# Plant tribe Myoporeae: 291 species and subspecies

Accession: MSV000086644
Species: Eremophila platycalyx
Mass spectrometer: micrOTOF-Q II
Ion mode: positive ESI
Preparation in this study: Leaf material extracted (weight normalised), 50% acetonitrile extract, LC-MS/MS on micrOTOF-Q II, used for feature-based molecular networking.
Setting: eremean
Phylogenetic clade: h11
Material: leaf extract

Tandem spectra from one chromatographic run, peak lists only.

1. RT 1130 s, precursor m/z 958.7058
488.3706 [100] 453.3399 [81] 471.3416 [63] 489.3824 [27] 454.3335 [26] 472.3609 [18] 487.3510 [12] 425.4091 [8] 827.4830 [8] 455.3340 [7]

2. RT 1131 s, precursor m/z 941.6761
453.3354 [100] 205.1569 [45] 454.3437 [35] 407.3275 [24] 471.3436 [21] 425.3409 [17] 455.3551 [11] 409.3405 [10] 435.3194 [9] 207.1671 [7]

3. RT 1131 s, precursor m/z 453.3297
407.3310 [100] 201.1653 [80] 189.1622 [73] 219.1730 [65] 203.1781 [55] 205.1616 [45] 175.1487 [41] 233.1518 [38] 177.1650 [38] 121.0997 [37]

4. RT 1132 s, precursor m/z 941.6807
453.3345 [100] 205.1581 [47] 454.3402 [29] 407.3260 [21] 471.3434 [19] 425.3364 [17] 409.3556 [13] 455.3561 [13] 247.1741 [12] 473.3594 [11]

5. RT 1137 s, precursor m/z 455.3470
95.0849 [100] 201.1615 [85] 109.1011 [41] 219.1705 [41] 173.1340 [27] 419.3271 [25] 151.1133 [24] 231.1712 [23] 135.1165 [19] 187.1441 [19]

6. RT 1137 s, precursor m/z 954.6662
469.3327 [100] 470.3353 [38] 486.3525 [16] 487.3568 [7] 471.3377 [6] 451.3041 [4] 313.1764 [4] 341.2462 [3]

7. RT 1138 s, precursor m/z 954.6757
469.3334 [100] 470.3316 [44] 486.3521 [29] 471.3345 [9] 497.8556 [6] 487.3411 [5] 472.3441 [5] 487.3987 [4]

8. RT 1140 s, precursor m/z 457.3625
191.1786 [100] 203.1777 [83] 249.1813 [53] 95.0842 [40] 121.1012 [26] 217.1946 [22] 192.1902 [17] 163.1504 [16] 109.1010 [16] 189.1648 [16]

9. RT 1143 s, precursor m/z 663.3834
313.1802 [100] 257.1178 [81] 314.1818 [29] 315.1974 [24] 258.1171 [18] 295.1623 [10] 259.1258 [8] 203.0812 [6] 647.3813 [5] 611.3755 [5]

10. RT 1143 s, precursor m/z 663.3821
313.1800 [100] 257.1174 [86] 314.1784 [22] 315.1926 [22] 258.1152 [15] 239.1022 [13] 316.1774 [6] 627.3560 [6] 275.1310 [6] 131.0857 [5]

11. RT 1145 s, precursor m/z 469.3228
233.1542 [100] 207.1752 [36] 234.1531 [26] 423.3211 [22] 187.1456 [14] 189.1629 [13] 133.1014 [12] 201.1627 [10] 219.1886 [9] 424.3289 [8]

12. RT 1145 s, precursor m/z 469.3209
233.1530 [100] 207.1753 [17] 234.1626 [12] 205.1585 [12] 423.3218 [11] 177.1615 [11] 189.1658 [9] 235.1714 [8] 208.1795 [7] 135.1160 [6]
